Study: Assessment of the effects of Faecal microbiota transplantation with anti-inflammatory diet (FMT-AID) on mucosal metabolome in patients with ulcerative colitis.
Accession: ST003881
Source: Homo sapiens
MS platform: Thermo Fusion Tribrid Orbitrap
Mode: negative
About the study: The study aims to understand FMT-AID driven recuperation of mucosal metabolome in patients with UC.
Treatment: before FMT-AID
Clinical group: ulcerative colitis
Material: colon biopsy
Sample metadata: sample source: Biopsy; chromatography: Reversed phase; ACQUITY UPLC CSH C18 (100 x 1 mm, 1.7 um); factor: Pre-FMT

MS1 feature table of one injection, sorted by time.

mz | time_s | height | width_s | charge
327.1304 | 557 | 2.8e4 | 16 | -
281.1249 | 557 | 2.5e4 | 16 | -
345.2284 | 557 | 2.4e4 | 7 | -
317.1011 | 557 | 2.3e4 | 9 | -
722.2054 | 557 | 1.9e4 | 12 | -
188.9515 | 557 | 1.4e4 | 11 | -
329.1146 | 557 | 1.3e4 | 7 | -
706.1744 | 557 | 1.3e4 | 18 | -
517.1720 | 557 | 1.2e4 | 16 | -
525.3261 | 557 | 8.4e3 | 14 | -
155.0017 | 557 | 7.9e3 | 11 | -
209.1547 | 559 | 4.9e4 | 7 | -
91.0051 | 559 | 4.4e4 | 27 | -
480.1514 | 559 | 3.4e4 | 11 | -
279.1603 | 559 | 3.3e4 | 9 | -
451.2452 | 559 | 3.0e4 | 9 | -
271.1553 | 559 | 2.7e4 | 11 | -
393.2283 | 559 | 2.5e4 | 12 | -
301.1658 | 559 | 1.4e4 | 12 | -
245.0490 | 559 | 1.1e4 | 28 | -
336.1597 | 559 | 9.0e3 | 28 | -
644.1936 | 561 | 5.5e4 | 7 | 1
73.4634 | 561 | 5.0e4 | 7 | -
293.1797 | 561 | 4.9e4 | 25 | -
73.3526 | 561 | 3.7e4 | 7 | -
744.1206 | 561 | 2.6e4 | 7 | -
261.0076 | 561 | 2.4e4 | 12 | -
172.9578 | 561 | 2.2e4 | 44 | -
177.0920 | 561 | 2.2e4 | 16 | -
191.0197 | 561 | 1.9e4 | 7 | -
375.1852 | 561 | 1.6e4 | 11 | -
196.0107 | 562 | 7.6e4 | 69 | -
431.1713 | 562 | 7.1e4 | 7 | -
387.1947 | 562 | 4.7e4 | 7 | -
419.2054 | 562 | 4.2e4 | 7 | -
333.2073 | 562 | 3.8e4 | 7 | -
473.2393 | 562 | 3.6e4 | 11 | -
668.1707 | 562 | 3.1e4 | 9 | -
483.2428 | 562 | 2.8e4 | 20 | -
327.2178 | 562 | 2.3e4 | 20 | -
746.1139 | 562 | 2.0e4 | 7 | -
570.1720 | 562 | 1.9e4 | 7 | -
309.1017 | 562 | 1.7e4 | 16 | -
528.2639 | 562 | 1.5e4 | 32 | -
260.0314 | 562 | 1.3e4 | 23 | -
213.9638 | 562 | 1.2e4 | 85 | -
273.0076 | 562 | 1.1e4 | 12 | -
527.3050 | 562 | 1.1e4 | 14 | -
361.1118 | 562 | 1.1e4 | 41 | -
407.0523 | 562 | 1.0e4 | 7 | -
187.0612 | 562 | 1.0e4 | 32 | -
383.2076 | 564 | 3.6e4 | 11 | -
539.3421 | 564 | 1.4e4 | 21 | -
499.3104 | 564 | 1.3e4 | 25 | -
692.1947 | 564 | 1.2e4 | 11 | -
100.9352 | 564 | 8.8e3 | 20 | -
513.2455 | 566 | 7.9e4 | 7 | -
430.2082 | 566 | 5.8e4 | 12 | -
241.1446 | 566 | 4.7e4 | 11 | -
247.1705 | 566 | 3.0e4 | 7 | -
499.1644 | 566 | 2.6e4 | 7 | -
239.0598 | 566 | 1.1e4 | 16 | -
420.3435 | 568 | 9.0e4 | 11 | 1
464.2766 | 568 | 8.0e4 | 21 | 1
403.1896 | 568 | 7.6e4 | 7 | -
227.0481 | 568 | 6.6e4 | 9 | -
795.5036 | 568 | 5.0e4 | 9 | 1
420.3102 | 568 | 2.8e4 | 7 | -
383.2440 | 568 | 2.4e4 | 18 | -
233.1184 | 568 | 1.7e4 | 7 | -
374.3230 | 568 | 1.2e4 | 7 | -
341.1606 | 568 | 9.9e3 | 9 | -
478.2555 | 568 | 9.1e3 | 16 | -
187.1339 | 570 | 9.6e4 | 9 | -
191.1077 | 570 | 4.7e4 | 9 | -
280.0618 | 570 | 4.3e4 | 7 | -
311.1863 | 570 | 4.0e4 | 11 | -
105.0623 | 570 | 3.4e4 | 12 | -
105.0634 | 570 | 1.8e4 | 11 | -
417.9660 | 570 | 1.7e4 | 11 | -
105.3130 | 570 | 1.4e4 | 7 | -
191.9462 | 570 | 1.4e4 | 9 | -
372.9021 | 570 | 1.3e4 | 12 | -
285.1709 | 570 | 1.1e4 | 41 | -
255.1219 | 570 | 1.0e4 | 9 | -
322.8867 | 570 | 9.0e3 | 12 | -
378.9187 | 571 | 3.5e4 | 18 | -
421.2704 | 571 | 3.3e4 | 11 | -
207.1391 | 571 | 2.1e4 | 7 | -
420.2815 | 571 | 2.0e4 | 11 | -
223.1340 | 571 | 1.9e4 | 13 | -
420.1705 | 571 | 1.8e4 | 11 | -
226.9660 | 571 | 1.7e4 | 27 | -
384.9358 | 571 | 1.6e4 | 12 | -
420.2091 | 571 | 1.6e4 | 14 | -
262.9117 | 571 | 1.2e4 | 14 | -
326.9034 | 571 | 1.0e4 | 16 | -
227.1290 | 573 | 9.6e4 | 12 | -
295.1090 | 573 | 4.9e4 | 7 | -
315.1815 | 573 | 3.4e4 | 9 | -
211.1340 | 573 | 2.8e4 | 11 | -
377.1583 | 575 | 8.8e4 | 9 | -
429.1507 | 575 | 4.9e4 | 7 | -
249.0985 | 575 | 4.9e4 | 9 | -
209.1547 | 575 | 4.4e4 | 9 | -
311.0811 | 575 | 4.2e4 | 12 | -
407.1153 | 575 | 3.5e4 | 14 | -
393.1013 | 575 | 2.6e4 | 7 | -
310.1554 | 575 | 2.4e4 | 9 | -
420.1615 | 575 | 2.2e4 | 14 | -
283.1917 | 575 | 1.6e4 | 39 | -
323.1862 | 575 | 1.5e4 | 7 | -
90.9965 | 575 | 1.4e4 | 41 | -
354.1272 | 575 | 1.3e4 | 20 | -
355.1252 | 575 | 1.0e4 | 9 | -
397.2596 | 577 | 4.4e4 | 16 | 1
287.2229 | 577 | 4.2e4 | 16 | -
347.1298 | 577 | 3.7e4 | 9 | -
371.1386 | 577 | 3.4e4 | 12 | -
210.0772 | 577 | 3.4e4 | 7 | -
372.1515 | 577 | 1.8e4 | 7 | -
337.1662 | 577 | 1.7e4 | 14 | -
409.1118 | 577 | 1.5e4 | 9 | -
217.1446 | 577 | 1.3e4 | 12 | -
434.1338 | 577 | 1.3e4 | 12 | -
104.9537 | 577 | 1.2e4 | 16 | -
269.1760 | 577 | 1.1e4 | 12 | -
280.0828 | 578 | 3.8e4 | 5 | -
339.1815 | 578 | 3.2e4 | 9 | -
504.2021 | 578 | 2.7e4 | 18 | -
377.2336 | 578 | 2.4e4 | 14 | -
325.2020 | 578 | 2.2e4 | 14 | -
943.6157 | 578 | 1.7e4 | 11 | -
365.1407 | 578 | 1.4e4 | 25 | -
636.3498 | 580 | 7.2e4 | 12 | 1
562.3862 | 580 | 5.2e4 | 7 | -
558.3334 | 580 | 3.0e4 | 14 | -
704.3372 | 580 | 1.3e4 | 9 | -
100.9445 | 580 | 8.2e3 | 14 | -
451.2704 | 582 | 7.8e4 | 9 | -
271.0726 | 582 | 4.5e4 | 46 | -
824.4270 | 582 | 4.0e4 | 7 | -
255.1603 | 582 | 3.6e4 | 9 | -
343.1399 | 582 | 3.6e4 | 9 | -
506.3252 | 582 | 2.9e4 | 20 | -
311.1355 | 582 | 2.8e4 | 5 | -
307.1551 | 582 | 2.6e4 | 14 | -
504.3084 | 582 | 2.6e4 | 21 | -
392.2080 | 582 | 1.3e4 | 28 | -
574.4226 | 582 | 1.2e4 | 32 | -
326.2340 | 582 | 1.2e4 | 7 | -
702.4857 | 584 | 7.8e4 | 11 | 1
413.2177 | 584 | 6.3e4 | 5 | -
227.1654 | 584 | 3.5e4 | 7 | -
381.2650 | 584 | 3.3e4 | 16 | -
295.1553 | 584 | 2.7e4 | 9 | -
297.1709 | 584 | 2.5e4 | 11 | -
283.2434 | 584 | 1.7e4 | 21 | -
518.2868 | 584 | 1.7e4 | 18 | -
430.3176 | 584 | 1.6e4 | 7 | -
357.2649 | 584 | 1.4e4 | 7 | -
130.9412 | 584 | 1.3e4 | 48 | -
173.5383 | 586 | 7.2e4 | 11 | -
855.5629 | 586 | 7.0e4 | 21 | 1
476.1828 | 586 | 4.0e4 | 12 | -
331.1917 | 587 | 4.1e4 | 7 | -
277.1809 | 587 | 4.0e4 | 7 | -
387.1946 | 587 | 2.2e4 | 7 | -
427.1585 | 587 | 1.5e4 | 14 | -
375.2180 | 587 | 1.1e4 | 9 | -
100.9350 | 587 | 1.0e4 | 16 | -
249.1497 | 589 | 8.7e4 | 7 | -
535.2662 | 589 | 7.7e4 | 7 | -
213.1496 | 589 | 6.4e4 | 9 | -
480.3281 | 589 | 3.9e4 | 18 | -
349.2021 | 589 | 3.8e4 | 16 | -
218.9635 | 589 | 1.6e4 | 44 | -
451.2454 | 591 | 2.4e4 | 7 | -
213.0153 | 591 | 9.9e3 | 14 | -
857.5693 | 591 | 9.9e3 | 9 | -
387.2866 | 593 | 8.2e4 | 7 | -
453.2323 | 593 | 7.2e4 | 66 | -
257.1760 | 593 | 7.0e4 | 9 | -
428.2134 | 593 | 4.7e4 | 7 | -
291.1455 | 593 | 2.3e4 | 12 | -
538.2682 | 593 | 1.6e4 | 16 | -
717.4381 | 593 | 1.6e4 | 16 | -
480.3483 | 593 | 1.1e4 | 12 | -
241.1446 | 594 | 6.5e4 | 11 | -
480.2874 | 594 | 6.0e4 | 14 | -
311.1356 | 594 | 4.2e4 | 7 | -
451.1636 | 594 | 4.1e4 | 11 | -
480.1979 | 594 | 3.9e4 | 11 | -
490.1662 | 594 | 3.7e4 | 23 | 1
480.2808 | 594 | 3.0e4 | 12 | -
269.1760 | 594 | 2.0e4 | 7 | -
432.1611 | 594 | 1.8e4 | 21 | -
453.1597 | 594 | 1.8e4 | 20 | -
480.3417 | 594 | 1.8e4 | 20 | -
120.0784 | 594 | 9.9e3 | 12 | -
140.0352 | 594 | 8.6e3 | 12 | -
580.2350 | 596 | 7.2e4 | 20 | 1
361.2393 | 596 | 5.9e4 | 14 | 1
961.6285 | 596 | 5.9e4 | 16 | 1
610.2676 | 596 | 2.6e4 | 25 | -
303.2435 | 596 | 2.0e4 | 16 | -
120.0770 | 596 | 2.0e4 | 21 | -
607.4737 | 596 | 1.8e4 | 11 | -
303.2904 | 596 | 1.5e4 | 14 | -
193.0507 | 596 | 1.1e4 | 9 | -
281.1759 | 596 | 1.1e4 | 25 | -
363.2098 | 596 | 9.2e3 | 11 | -
391.1202 | 598 | 4.0e4 | 7 | -
480.1926 | 598 | 3.5e4 | 21 | -
403.1466 | 598 | 2.8e4 | 5 | -
690.3962 | 598 | 2.3e4 | 16 | -
343.2126 | 598 | 2.2e4 | 16 | -
193.0999 | 598 | 1.8e4 | 37 | -
534.3570 | 598 | 1.7e4 | 45 | -
323.1175 | 598 | 1.6e4 | 11 | -
371.2205 | 600 | 7.5e4 | 21 | 1
173.5388 | 600 | 6.1e4 | 16 | -
449.1625 | 600 | 6.1e4 | 12 | -
433.1911 | 600 | 5.9e4 | 23 | 1
395.1747 | 600 | 5.9e4 | 11 | -
243.1966 | 600 | 4.6e4 | 9 | -
480.3360 | 600 | 2.1e4 | 23 | -
483.1246 | 600 | 1.5e4 | 14 | -
303.1749 | 600 | 1.4e4 | 14 | -
501.1779 | 600 | 1.1e4 | 16 | -
309.2072 | 602 | 7.3e4 | 11 | -
351.1665 | 602 | 3.7e4 | 7 | -
666.3961 | 602 | 3.0e4 | 12 | 1
255.2331 | 602 | 2.9e4 | 7 | -
451.2708 | 602 | 2.8e4 | 7 | -
115.9229 | 602 | 1.1e4 | 18 | -
448.1557 | 602 | 9.2e3 | 11 | -
616.2848 | 603 | 4.9e4 | 27 | 1
435.2963 | 603 | 3.8e4 | 9 | -
264.0879 | 603 | 3.3e4 | 7 | -
480.4278 | 603 | 2.6e4 | 16 | -
528.1779 | 603 | 2.6e4 | 9 | -
422.1326 | 603 | 2.3e4 | 14 | -
439.2076 | 603 | 1.7e4 | 18 | -
183.0298 | 603 | 1.4e4 | 52 | -
224.0024 | 603 | 1.3e4 | 45 | -
153.0192 | 603 | 1.2e4 | 7 | -
260.0318 | 603 | 1.0e4 | 12 | -
684.2727 | 603 | 9.6e3 | 18 | -
239.1653 | 605 | 8.9e4 | 7 | -
341.2335 | 605 | 1.9e4 | 21 | -
187.1340 | 605 | 1.8e4 | 14 | -
409.1909 | 605 | 1.6e4 | 14 | -
162.9823 | 605 | 1.4e4 | 258 | -
255.1241 | 605 | 1.1e4 | 25 | -
180.0302 | 605 | 9.6e3 | 21 | -
116.9308 | 605 | 8.8e3 | 14 | -
491.2766 | 607 | 5.9e4 | 7 | -
271.1916 | 607 | 5.1e4 | 7 | -
367.1916 | 607 | 4.5e4 | 9 | -
90.9942 | 607 | 3.6e4 | 46 | -
398.1322 | 607 | 3.0e4 | 14 | -
451.1646 | 607 | 2.6e4 | 14 | -
359.1901 | 607 | 2.4e4 | 121 | -
283.1916 | 607 | 2.0e4 | 18 | -
325.2384 | 607 | 1.9e4 | 18 | -
307.1915 | 607 | 1.8e4 | 9 | -
424.1561 | 607 | 1.6e4 | 12 | -
255.1967 | 607 | 1.2e4 | 21 | -
391.2703 | 609 | 8.3e4 | 9 | -
267.1967 | 609 | 6.9e4 | 9 | -
247.1705 | 609 | 5.2e4 | 9 | -
336.2262 | 609 | 3.6e4 | 16 | -
239.0676 | 609 | 2.9e4 | 7 | -
347.1996 | 609 | 1.7e4 | 9 | -
540.2973 | 609 | 1.4e4 | 11 | -
100.9352 | 609 | 1.4e4 | 14 | -
168.0301 | 609 | 1.1e4 | 30 | -
389.2370 | 611 | 4.2e4 | 14 | -
645.3398 | 611 | 3.9e4 | 7 | -
452.3147 | 611 | 3.3e4 | 16 | -
91.0128 | 611 | 3.2e4 | 94 | -
642.3943 | 611 | 1.7e4 | 12 | -
379.2255 | 611 | 1.4e4 | 11 | -
466.1665 | 612 | 3.8e4 | 18 | -
359.2229 | 612 | 2.5e4 | 16 | -
377.2101 | 612 | 2.1e4 | 37 | -
240.1324 | 612 | 1.6e4 | 30 | -
195.1391 | 612 | 1.4e4 | 18 | -
297.2075 | 612 | 1.3e4 | 14 | -
303.1354 | 612 | 1.3e4 | 16 | -
281.2124 | 614 | 9.0e4 | 7 | -
427.1638 | 614 | 4.8e4 | 16 | -
328.6639 | 614 | 3.0e4 | 55 | -
408.1612 | 614 | 2.7e4 | 18 | -
479.2476 | 614 | 2.7e4 | 75 | -
512.2683 | 614 | 2.4e4 | 61 | -
380.1601 | 614 | 2.2e4 | 37 | -
429.1593 | 614 | 2.0e4 | 14 | -
454.2356 | 614 | 1.9e4 | 69 | -
327.1639 | 614 | 1.8e4 | 176 | -
462.2688 | 614 | 1.6e4 | 64 | -
662.3656 | 614 | 1.4e4 | 7 | -
104.9537 | 614 | 1.4e4 | 27 | -
500.3135 | 614 | 1.3e4 | 109 | -
538.3292 | 616 | 8.1e4 | 46 | -
660.1681 | 616 | 4.8e4 | 29 | 1
471.2424 | 616 | 4.7e4 | 80 | 1
337.2386 | 616 | 4.3e4 | 21 | -
341.1794 | 616 | 4.0e4 | 148 | -
369.2284 | 616 | 1.5e4 | 11 | -
555.3000 | 616 | 1.4e4 | 73 | -
375.1850 | 616 | 1.4e4 | 86 | -
657.3317 | 616 | 1.2e4 | 32 | -
138.0195 | 616 | 1.1e4 | 11 | -
246.0750 | 616 | 9.7e3 | 14 | -
788.5458 | 618 | 6.6e4 | 39 | -
435.1640 | 618 | 5.9e4 | 14 | -
398.1903 | 618 | 4.5e4 | 14 | -
511.3107 | 618 | 4.4e4 | 119 | 1
885.5511 | 618 | 3.7e4 | 39 | -
476.3148 | 618 | 3.3e4 | 14 | -
378.9185 | 618 | 3.1e4 | 27 | -
260.9165 | 618 | 3.0e4 | 34 | -
477.2497 | 618 | 2.9e4 | 9 | -
305.2122 | 618 | 2.7e4 | 14 | -
365.1404 | 618 | 2.4e4 | 43 | -
409.2362 | 618 | 1.9e4 | 125 | -
145.9309 | 618 | 1.7e4 | 50 | -
328.9038 | 618 | 1.7e4 | 25 | -
384.9355 | 618 | 1.6e4 | 18 | -
624.3946 | 618 | 1.4e4 | 11 | -
606.2745 | 618 | 1.3e4 | 23 | -
436.2546 | 618 | 1.2e4 | 32 | -
761.5175 | 618 | 1.1e4 | 21 | -
861.5503 | 618 | 1.1e4 | 25 | -
285.2073 | 619 | 9.0e4 | 9 | -
328.1622 | 619 | 8.1e4 | 75 | -
310.9312 | 619 | 7.2e4 | 30 | -
383.2229 | 619 | 6.4e4 | 9 | -
574.3129 | 619 | 4.7e4 | 12 | -
497.2947 | 619 | 4.6e4 | 118 | -
316.9480 | 619 | 4.5e4 | 29 | -
427.2161 | 619 | 4.3e4 | 127 | 1
407.1875 | 619 | 3.6e4 | 39 | -
551.3052 | 619 | 3.6e4 | 61 | -
527.3051 | 619 | 2.8e4 | 52 | 1
349.2384 | 619 | 2.5e4 | 37 | -
226.9660 | 619 | 2.5e4 | 32 | -
497.3486 | 619 | 2.0e4 | 7 | -
467.2483 | 619 | 2.0e4 | 82 | -
572.2916 | 619 | 1.9e4 | 45 | -
833.6120 | 619 | 1.8e4 | 34 | -
555.3363 | 619 | 1.8e4 | 54 | -
333.1356 | 619 | 1.8e4 | 36 | -
549.2883 | 619 | 1.3e4 | 29 | -
157.0869 | 619 | 1.2e4 | 84 | -
356.9792 | 619 | 1.2e4 | 14 | -
469.2271 | 619 | 1.2e4 | 45 | -
372.9016 | 619 | 1.2e4 | 21 | -
160.9763 | 619 | 1.1e4 | 18 | -
325.2482 | 619 | 1.1e4 | 18 | -
393.1719 | 621 | 7.6e4 | 37 | -
499.2044 | 621 | 2.8e4 | 29 | -
173.9261 | 621 | 2.7e4 | 30 | -
304.9142 | 621 | 2.4e4 | 30 | -
337.1844 | 621 | 2.4e4 | 118 | -
258.9160 | 621 | 1.6e4 | 30 | -
325.1958 | 621 | 1.4e4 | 32 | -
549.2200 | 621 | 1.3e4 | 23 | -
452.2782 | 621 | 1.3e4 | 18 | -
101.9413 | 621 | 1.3e4 | 27 | -
521.2584 | 621 | 1.3e4 | 48 | -
644.3936 | 621 | 1.3e4 | 7 | -
431.2568 | 621 | 1.2e4 | 91 | -
114.9897 | 621 | 1.1e4 | 20 | -
146.9232 | 623 | 6.5e4 | 36 | -
499.3102 | 623 | 4.4e4 | 116 | -
515.3050 | 623 | 3.9e4 | 52 | 1
441.1622 | 623 | 3.8e4 | 11 | -
517.2148 | 623 | 3.6e4 | 9 | -
789.5492 | 623 | 3.6e4 | 37 | -
157.0117 | 623 | 3.5e4 | 37 | -
597.3050 | 623 | 3.3e4 | 45 | -
750.5452 | 623 | 3.1e4 | 37 | 1
198.9316 | 623 | 2.8e4 | 41 | -
692.6205 | 623 | 2.8e4 | 57 | -
675.3282 | 623 | 2.3e4 | 11 | -
760.5142 | 623 | 2.2e4 | 36 | -
328.1834 | 623 | 2.2e4 | 121 | -
787.5334 | 623 | 1.9e4 | 107 | -
305.1891 | 623 | 1.6e4 | 7 | -
522.3248 | 623 | 1.6e4 | 109 | -
339.2542 | 623 | 1.3e4 | 12 | -
742.5394 | 623 | 1.3e4 | 12 | -
769.5031 | 623 | 1.2e4 | 29 | -
277.1810 | 623 | 1.2e4 | 9 | -
835.5351 | 623 | 1.2e4 | 29 | -
379.1799 | 625 | 5.6e4 | 9 | -
338.1323 | 625 | 5.5e4 | 14 | -
